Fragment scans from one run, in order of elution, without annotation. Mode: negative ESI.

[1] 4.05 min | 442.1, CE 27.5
| m/z | rel. int. |
|---|---|
| 127.9 | 37 |
| 145.9 | 37 |
| 194.1 | 7 |
| 203.2 | 14 |
| 208.0 | 4 |
| 248.2 | 3 |
| 260.2 | 8 |
| 269.2 | 22 |
| 270.1 | 4 |
| 295.3 | 4 |
| 313.1 | 65 |
| 314.1 | 12 |
| 352.3 | 12 |
| 355.3 | 5 |
| 380.3 | 5 |
| 381.5 | 3 |
| 397.1 | 4 |
| 398.2 | 26 |
| 399.4 | 6 |
| 423.2 | 13 |
| 424.2 | 100 |
| 425.3 | 16 |

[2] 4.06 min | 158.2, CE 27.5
| m/z | rel. int. |
|---|---|
| 101.1 | 1 |
| 113.1 | 1 |
| 116.9 | 1 |
| 158.2 | 100 |

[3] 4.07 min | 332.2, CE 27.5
| m/z | rel. int. |
|---|---|
| 120.0 | 4 |
| 167.1 | 5 |
| 211.0 | 16 |
| 245.0 | 100 |
| 246.1 | 6 |
| 287.0 | 5 |
| 313.3 | 4 |
| 314.3 | 2 |

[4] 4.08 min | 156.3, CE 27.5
| m/z | rel. int. |
|---|---|
| 62.1 | 31 |
| 84.0 | 4 |
| 89.0 | 10 |
| 109.0 | 6 |
| 111.1 | 100 |
| 115.1 | 23 |
| 125.0 | 63 |
| 127.1 | 30 |
| 128.1 | 6 |
| 135.1 | 4 |
| 137.2 | 52 |
| 139.0 | 67 |
| 140.0 | 7 |
| 140.9 | 12 |

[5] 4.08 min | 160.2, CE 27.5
| m/z | rel. int. |
|---|---|
| 159.1 | 100 |
| 160.1 | 16 |

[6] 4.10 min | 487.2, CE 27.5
| m/z | rel. int. |
|---|---|
| 167.0 | 15 |
| 188.9 | 9 |
| 321.1 | 6 |
| 323.5 | 9 |
| 331.3 | 6 |
| 351.9 | 6 |
| 359.4 | 7 |
| 381.1 | 9 |
| 388.9 | 6 |
| 424.3 | 17 |
| 425.3 | 9 |
| 442.0 | 34 |
| 443.3 | 22 |
| 444.1 | 10 |
| 455.2 | 13 |
| 457.3 | 11 |
| 461.1 | 7 |
| 468.8 | 27 |
| 469.4 | 100 |
| 470.2 | 24 |
| 472.2 | 9 |
| 487.4 | 12 |

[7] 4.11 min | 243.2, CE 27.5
| m/z | rel. int. |
|---|---|
| 78.9 | 100 |
| 198.2 | 3 |

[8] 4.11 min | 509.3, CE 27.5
| m/z | rel. int. |
|---|---|
| 389.3 | 30 |
| 390.4 | 8 |
| 447.3 | 2 |
| 473.3 | 12 |
| 474.3 | 4 |
| 491.2 | 100 |
| 492.2 | 29 |

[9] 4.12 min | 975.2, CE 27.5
| m/z | rel. int. |
|---|---|
| 487.2 | 100 |
| 567.2 | 36 |

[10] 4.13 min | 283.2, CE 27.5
| m/z | rel. int. |
|---|---|
| 221.2 | 100 |
| 222.2 | 12 |
| 265.2 | 70 |
| 266.1 | 9 |

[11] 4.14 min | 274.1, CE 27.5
| m/z | rel. int. |
|---|---|
| 200.0 | 100 |
| 201.0 | 2 |

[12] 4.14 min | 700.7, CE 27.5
| m/z | rel. int. |
|---|---|
| 670.1 | 2 |
| 675.7 | 24 |
| 676.3 | 47 |
| 680.1 | 9 |
| 684.7 | 3 |
| 686.0 | 100 |
| 686.9 | 12 |

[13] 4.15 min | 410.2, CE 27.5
| m/z | rel. int. |
|---|---|
| 127.9 | 20 |
| 281.1 | 91 |
| 282.2 | 14 |
| 366.2 | 13 |
| 367.2 | 2 |
| 392.2 | 100 |
| 393.3 | 20 |

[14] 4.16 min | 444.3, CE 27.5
| m/z | rel. int. |
|---|---|
| 128.0 | 31 |
| 129.0 | 3 |
| 146.0 | 32 |
| 181.0 | 2 |
| 194.0 | 2 |
| 225.1 | 2 |
| 253.3 | 2 |
| 271.3 | 17 |
| 272.3 | 4 |
| 314.3 | 16 |
| 315.2 | 61 |
| 316.2 | 9 |
| 354.4 | 6 |
| 382.4 | 5 |
| 383.4 | 3 |
| 400.3 | 62 |
| 401.3 | 14 |
| 414.3 | 2 |
| 425.4 | 5 |
| 426.2 | 100 |
| 427.2 | 29 |

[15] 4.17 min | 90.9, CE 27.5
| m/z | rel. int. |
|---|---|
| 59.0 | 7 |
| 70.9 | 11 |
| 89.0 | 3 |
| 91.0 | 100 |

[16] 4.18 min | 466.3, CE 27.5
| m/z | rel. int. |
|---|---|
| 168.0 | 95 |
| 169.0 | 7 |
| 193.9 | 3 |
| 276.0 | 4 |
| 297.4 | 4 |
| 299.2 | 68 |
| 300.3 | 18 |
| 337.2 | 8 |
| 361.4 | 4 |
| 378.2 | 3 |
| 379.3 | 14 |
| 386.1 | 3 |
| 404.1 | 5 |
| 421.6 | 8 |
| 422.2 | 34 |
| 423.2 | 9 |
| 430.4 | 5 |
| 433.2 | 5 |
| 436.3 | 5 |
| 447.1 | 5 |
| 448.2 | 100 |
| 449.2 | 28 |

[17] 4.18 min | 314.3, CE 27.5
| m/z | rel. int. |
|---|---|
| 127.1 | 5 |
| 128.1 | 5 |
| 177.0 | 5 |
| 184.1 | 5 |
| 185.1 | 7 |
| 206.9 | 6 |
| 216.7 | 5 |
| 234.2 | 8 |
| 239.2 | 3 |
| 247.0 | 9 |
| 251.2 | 9 |
| 255.2 | 4 |
| 269.2 | 19 |
| 270.2 | 18 |
| 272.9 | 51 |
| 274.0 | 5 |
| 275.0 | 6 |
| 283.0 | 6 |
| 285.2 | 5 |
| 295.2 | 100 |
| 296.3 | 92 |
| 297.2 | 27 |

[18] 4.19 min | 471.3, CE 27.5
| m/z | rel. int. |
|---|---|
| 277.4 | 3 |
| 321.4 | 3 |
| 334.3 | 4 |
| 339.3 | 10 |
| 352.3 | 36 |
| 353.3 | 12 |
| 356.3 | 27 |
| 357.3 | 8 |
| 378.4 | 3 |
| 379.5 | 2 |
| 396.3 | 100 |
| 397.4 | 23 |
| 409.3 | 53 |
| 410.3 | 14 |
| 414.3 | 9 |
| 415.3 | 3 |
| 426.8 | 4 |
| 427.5 | 45 |
| 428.4 | 16 |
| 453.3 | 47 |
| 454.3 | 8 |

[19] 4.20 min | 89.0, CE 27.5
| m/z | rel. int. |
|---|---|
| 88.9 | 100 |

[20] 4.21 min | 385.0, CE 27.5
| m/z | rel. int. |
|---|---|
| 305.0 | 100 |
| 306.0 | 22 |

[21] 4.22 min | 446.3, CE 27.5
| m/z | rel. int. |
|---|---|
| 127.9 | 33 |
| 146.0 | 11 |
| 255.1 | 5 |
| 273.1 | 24 |
| 274.2 | 5 |
| 316.3 | 4 |
| 317.2 | 11 |
| 384.2 | 5 |
| 401.2 | 4 |
| 402.2 | 49 |
| 403.3 | 15 |
| 407.1 | 6 |
| 415.3 | 3 |
| 428.2 | 100 |
| 429.2 | 26 |

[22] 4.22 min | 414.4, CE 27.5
| m/z | rel. int. |
|---|---|
| 277.3 | 8 |
| 295.3 | 2 |
| 321.2 | 15 |
| 322.3 | 2 |
| 334.3 | 5 |
| 339.3 | 79 |
| 340.2 | 16 |
| 352.3 | 65 |
| 353.3 | 17 |
| 357.3 | 14 |
| 358.1 | 2 |
| 370.4 | 53 |
| 371.5 | 5 |
| 378.4 | 2 |
| 395.2 | 3 |
| 396.3 | 100 |
| 397.3 | 29 |

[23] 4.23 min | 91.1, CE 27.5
| m/z | rel. int. |
|---|---|
| 58.9 | 5 |
| 71.0 | 7 |
| 89.0 | 4 |
| 90.9 | 100 |

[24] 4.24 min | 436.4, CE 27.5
| m/z | rel. int. |
|---|---|
| 339.3 | 5 |
| 361.3 | 4 |
| 374.5 | 4 |
| 376.3 | 3 |
| 390.3 | 32 |
| 391.4 | 13 |
| 392.3 | 100 |
| 393.3 | 22 |
| 417.6 | 3 |
| 418.3 | 32 |
| 419.2 | 7 |

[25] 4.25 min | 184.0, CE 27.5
| m/z | rel. int. |
|---|---|
| 57.1 | 9 |
| 69.0 | 9 |
| 86.9 | 9 |
| 89.0 | 89 |
| 97.0 | 12 |
| 101.2 | 13 |
| 107.1 | 8 |
| 109.1 | 13 |
| 113.1 | 14 |
| 122.7 | 8 |
| 138.9 | 100 |
| 139.9 | 21 |
| 140.9 | 8 |
| 143.0 | 13 |
| 152.5 | 9 |
| 153.2 | 6 |
| 155.1 | 12 |
| 155.9 | 7 |
| 165.0 | 60 |
| 166.0 | 15 |
| 167.0 | 5 |
| 168.0 | 5 |

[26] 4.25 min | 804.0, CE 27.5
| m/z | rel. int. |
|---|---|
| 725.2 | 12 |
| 734.9 | 16 |
| 735.9 | 7 |
| 744.8 | 10 |
| 759.5 | 4 |
| 763.3 | 55 |
| 764.0 | 13 |
| 767.5 | 14 |
| 768.3 | 7 |
| 769.4 | 11 |
| 773.4 | 83 |
| 774.2 | 8 |
| 777.6 | 15 |
| 779.3 | 81 |
| 780.0 | 38 |
| 783.1 | 24 |
| 784.0 | 31 |
| 784.7 | 7 |
| 787.9 | 40 |
| 789.0 | 41 |
| 789.7 | 100 |
| 794.1 | 46 |

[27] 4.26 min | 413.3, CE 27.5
| m/z | rel. int. |
|---|---|
| 277.3 | 11 |
| 295.3 | 3 |
| 321.3 | 15 |
| 326.3 | 3 |
| 334.3 | 3 |
| 338.7 | 12 |
| 339.4 | 100 |
| 352.3 | 40 |
| 355.2 | 2 |
| 357.3 | 10 |
| 368.2 | 7 |
| 369.1 | 4 |
| 370.4 | 35 |
| 378.1 | 2 |
| 394.2 | 4 |
| 395.2 | 11 |
| 396.3 | 79 |

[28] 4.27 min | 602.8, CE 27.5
| m/z | rel. int. |
|---|---|
| 591.8 | 100 |
| 592.5 | 2 |

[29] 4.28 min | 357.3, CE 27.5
| m/z | rel. int. |
|---|---|
| 277.3 | 15 |
| 278.2 | 2 |
| 295.1 | 3 |
| 321.3 | 25 |
| 322.3 | 5 |
| 339.3 | 100 |
| 340.3 | 21 |

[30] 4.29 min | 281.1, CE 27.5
| m/z | rel. int. |
|---|---|
| 263.1 | 100 |

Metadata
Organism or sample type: Rattus norvegicus
Acquired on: Thermo Q Exactive Orbitrap
Method: negative mode, reversed phase C18-PFP
Material: brain tissue
Run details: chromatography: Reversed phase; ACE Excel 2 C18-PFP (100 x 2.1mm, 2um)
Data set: Cocaine administration and withdrawal
Repository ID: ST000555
